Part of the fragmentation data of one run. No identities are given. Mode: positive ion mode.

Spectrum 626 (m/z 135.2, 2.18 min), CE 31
89.1;1.000, 107.0;0.028

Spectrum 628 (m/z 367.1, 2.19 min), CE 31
349.1;1.000, 229.2;0.121, 331.2;0.121, 271.2;0.039

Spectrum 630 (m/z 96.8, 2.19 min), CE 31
69.1;1.000, 79.0;0.545, 55.1;0.204, 97.1;0.113
56.2;0.107, 67.1;0.063, 79.7;0.035, 68.1;0.034

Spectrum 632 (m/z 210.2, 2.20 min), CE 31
192.2;1.000, 193.1;0.434, 191.2;0.282

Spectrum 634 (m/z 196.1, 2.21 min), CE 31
154.0;1.000, 137.1;0.416, 164.0;0.071, 179.1;0.055

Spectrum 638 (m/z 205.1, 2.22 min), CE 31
188.2;1.000

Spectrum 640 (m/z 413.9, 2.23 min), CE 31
210.0;1.000, 205.1;0.927, 188.1;0.327, 192.2;0.171
193.2;0.069, 191.1;0.069, 146.1;0.032

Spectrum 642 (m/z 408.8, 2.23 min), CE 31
205.2;1.000, 188.1;0.217

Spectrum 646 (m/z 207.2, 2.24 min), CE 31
189.1;1.000, 190.1;0.199

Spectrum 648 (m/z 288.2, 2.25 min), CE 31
229.1;1.000, 85.1;0.611, 126.9;0.470, 145.2;0.372
243.0;0.156, 144.3;0.097, 230.1;0.089, 227.2;0.054
186.3;0.050, 109.2;0.029, 128.0;0.026, 86.2;0.026

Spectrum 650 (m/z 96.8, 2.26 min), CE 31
78.9;1.000, 69.4;0.227, 55.0;0.167

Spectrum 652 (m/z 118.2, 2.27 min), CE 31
72.1;1.000

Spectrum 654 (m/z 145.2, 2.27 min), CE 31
85.1;1.000, 127.1;0.492, 86.2;0.063, 118.1;0.061
103.1;0.055, 99.2;0.035

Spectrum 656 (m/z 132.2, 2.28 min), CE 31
86.1;1.000

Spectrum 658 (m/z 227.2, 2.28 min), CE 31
209.2;1.000, 100.1;0.053, 210.2;0.027, 117.1;0.024

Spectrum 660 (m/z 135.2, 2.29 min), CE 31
89.2;1.000, 107.1;0.021

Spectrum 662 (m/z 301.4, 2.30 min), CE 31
244.2;1.000, 201.2;0.562, 145.1;0.486, 220.2;0.241
160.2;0.203, 245.2;0.200, 203.2;0.198, 159.2;0.181
230.2;0.153, 202.2;0.128, 101.2;0.079, 242.2;0.075
229.2;0.059, 218.3;0.049

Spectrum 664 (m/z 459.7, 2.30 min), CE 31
450.5;1.000, 156.1;0.468, 368.1;0.417, 443.2;0.409
446.2;0.368, 427.2;0.168, 412.3;0.160, 377.2;0.111
413.2;0.095, 395.2;0.091, 444.2;0.057, 341.3;0.056
459.9;0.053, 438.3;0.052

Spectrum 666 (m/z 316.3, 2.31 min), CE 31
102.1;1.000, 123.1;0.208, 184.1;0.070, 128.2;0.038
115.0;0.035, 255.0;0.029, 227.1;0.027, 133.0;0.025
103.2;0.025, 297.2;0.022, 232.2;0.021, 298.1;0.020

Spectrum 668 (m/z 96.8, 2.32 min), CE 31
79.2;1.000, 69.2;0.947, 55.2;0.679, 68.2;0.151
80.2;0.108, 88.1;0.100, 97.1;0.064, 67.1;0.061

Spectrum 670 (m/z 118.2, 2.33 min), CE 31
72.1;1.000

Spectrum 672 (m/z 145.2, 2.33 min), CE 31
85.1;1.000, 127.1;0.475, 86.1;0.059, 103.2;0.044
99.1;0.027

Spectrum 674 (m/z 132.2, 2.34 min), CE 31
86.2;1.000

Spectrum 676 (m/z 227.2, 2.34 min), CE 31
209.2;1.000, 100.1;0.063, 210.2;0.038, 117.2;0.021

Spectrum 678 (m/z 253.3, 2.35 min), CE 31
225.2;1.000, 226.3;0.069, 154.1;0.030, 197.2;0.029
210.2;0.022

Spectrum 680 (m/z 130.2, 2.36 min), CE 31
74.1;1.000, 130.2;0.460, 57.1;0.149, 75.1;0.048
84.1;0.046, 112.1;0.038, 102.1;0.023

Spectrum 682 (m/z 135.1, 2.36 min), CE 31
89.1;1.000, 107.1;0.031

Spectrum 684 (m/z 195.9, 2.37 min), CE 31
164.0;1.000, 153.2;0.093, 178.1;0.071, 154.2;0.065
177.1;0.045, 137.2;0.034, 152.2;0.031, 179.1;0.029
138.2;0.024, 151.1;0.022, 167.1;0.021

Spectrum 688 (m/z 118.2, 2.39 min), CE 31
72.1;1.000

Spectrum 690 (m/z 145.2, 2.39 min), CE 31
85.2;1.000, 127.1;0.461, 86.2;0.057, 103.1;0.045
99.1;0.032

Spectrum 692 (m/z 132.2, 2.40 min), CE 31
86.1;1.000

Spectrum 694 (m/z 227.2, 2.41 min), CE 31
209.2;1.000, 100.2;0.062, 210.2;0.025, 117.2;0.023

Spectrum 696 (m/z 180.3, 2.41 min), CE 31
134.2;1.000, 133.2;0.713, 163.1;0.465, 135.1;0.245
138.2;0.234, 162.1;0.196, 152.1;0.144, 151.2;0.057
164.2;0.054, 120.1;0.053, 161.1;0.050, 132.1;0.046
153.1;0.041, 145.1;0.027

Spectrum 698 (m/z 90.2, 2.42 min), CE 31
72.0;1.000, 62.0;0.261, 73.2;0.094, 60.9;0.050
59.0;0.037

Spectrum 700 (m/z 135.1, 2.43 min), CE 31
89.1;1.000, 107.1;0.031

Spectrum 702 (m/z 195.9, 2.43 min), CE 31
163.9;1.000, 178.1;0.065, 177.1;0.054, 154.1;0.050
151.0;0.030, 138.1;0.027, 179.1;0.025, 133.2;0.025
137.1;0.024, 166.9;0.024, 89.1;0.022, 168.2;0.020

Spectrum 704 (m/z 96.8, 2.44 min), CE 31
69.2;1.000, 79.1;0.726, 55.1;0.163, 68.2;0.141
67.2;0.043, 64.7;0.037

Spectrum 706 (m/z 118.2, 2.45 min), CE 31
72.2;1.000

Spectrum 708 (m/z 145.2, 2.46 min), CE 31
85.1;1.000, 127.1;0.478, 86.1;0.062, 103.1;0.043
99.1;0.027

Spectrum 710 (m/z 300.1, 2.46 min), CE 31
283.1;1.000

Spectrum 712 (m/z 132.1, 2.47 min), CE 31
86.2;1.000

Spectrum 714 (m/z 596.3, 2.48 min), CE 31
460.6;1.000, 501.9;0.873, 487.9;0.436, 525.7;0.182
452.4;0.154, 493.0;0.116, 502.9;0.099, 526.4;0.074
489.1;0.053, 583.2;0.038, 403.8;0.036, 479.1;0.034
438.4;0.032, 443.4;0.030

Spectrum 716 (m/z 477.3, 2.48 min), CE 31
460.4;1.000, 394.7;0.534, 404.0;0.391, 452.4;0.372
341.4;0.330, 461.2;0.303, 380.8;0.245, 462.0;0.208
438.4;0.205, 215.2;0.169, 395.5;0.138, 443.5;0.109
386.0;0.105, 169.3;0.105

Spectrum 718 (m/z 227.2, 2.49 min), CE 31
209.2;1.000, 100.2;0.052, 210.1;0.028

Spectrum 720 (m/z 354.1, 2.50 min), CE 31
308.1;1.000, 337.1;0.489, 178.1;0.107, 309.1;0.096
336.0;0.083, 297.1;0.070, 278.9;0.054, 318.1;0.050
319.0;0.046, 338.1;0.045, 291.0;0.044, 251.1;0.038
236.1;0.035

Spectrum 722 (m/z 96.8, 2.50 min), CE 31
79.2;1.000, 69.2;0.711, 55.2;0.135, 67.0;0.129
97.1;0.112, 56.2;0.097

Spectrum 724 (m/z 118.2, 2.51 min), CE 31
72.1;1.000

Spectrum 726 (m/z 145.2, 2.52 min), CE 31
85.1;1.000, 127.1;0.421, 86.1;0.061, 103.2;0.045
99.2;0.030

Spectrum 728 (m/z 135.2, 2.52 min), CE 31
89.2;1.000

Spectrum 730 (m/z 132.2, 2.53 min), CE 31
86.2;1.000

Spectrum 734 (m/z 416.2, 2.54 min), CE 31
399.0;1.000, 343.1;0.040

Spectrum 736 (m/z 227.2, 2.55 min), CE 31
209.2;1.000, 100.1;0.062, 210.2;0.031, 117.2;0.020

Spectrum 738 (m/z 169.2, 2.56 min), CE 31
151.1;1.000, 150.4;0.085, 152.2;0.077

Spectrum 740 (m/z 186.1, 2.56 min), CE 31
110.1;1.000, 167.1;0.309, 111.1;0.115, 168.1;0.090
169.1;0.078, 156.9;0.034, 170.0;0.021

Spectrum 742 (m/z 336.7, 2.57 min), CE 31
319.0;1.000, 295.2;0.696, 291.2;0.581, 309.1;0.332
293.1;0.297, 292.1;0.202, 278.1;0.189, 320.1;0.178
304.2;0.177, 290.2;0.166, 187.1;0.156, 310.1;0.153
328.4;0.145, 276.3;0.131

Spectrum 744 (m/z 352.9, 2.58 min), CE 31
214.1;1.000, 311.1;0.958, 216.1;0.741, 294.2;0.628
215.0;0.437, 202.1;0.433, 335.2;0.364, 308.3;0.236
203.1;0.214, 204.0;0.214, 333.1;0.204, 268.2;0.197
324.2;0.188, 232.0;0.172

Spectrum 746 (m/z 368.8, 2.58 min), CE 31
185.1;1.000, 338.2;0.765, 339.2;0.518, 341.2;0.471
351.2;0.442, 324.4;0.406, 350.2;0.379, 308.9;0.347
361.3;0.319, 340.1;0.299, 352.2;0.294, 337.2;0.248
356.6;0.246, 322.5;0.233

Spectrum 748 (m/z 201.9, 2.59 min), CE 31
143.1;1.000, 159.1;0.957, 184.1;0.620, 183.0;0.424
185.1;0.263, 156.1;0.170, 160.1;0.158, 155.1;0.135
142.2;0.120, 173.1;0.106, 129.0;0.105, 127.2;0.078
144.2;0.072, 126.2;0.066

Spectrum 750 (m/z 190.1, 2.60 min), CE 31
172.0;1.000, 190.1;0.231, 173.0;0.102, 144.1;0.082

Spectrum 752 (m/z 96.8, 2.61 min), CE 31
69.0;1.000, 79.1;0.278, 97.1;0.272, 68.0;0.182
55.3;0.062, 82.0;0.027

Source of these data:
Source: Rattus norvegicus
MS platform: Thermo Q Exactive Orbitrap
Study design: Study of cerebral metabolite pools in rat brain after acute cocaine injection and after withdrawal following repeated cocaine, compared with controls.
Run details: material: brain tissue; method: positive mode, reversed phase C18-PFP; chromatography: Reversed phase; ACE Excel 2 C18-PFP (100 x 2.1mm, 2um)
Project: Cocaine administration and withdrawal
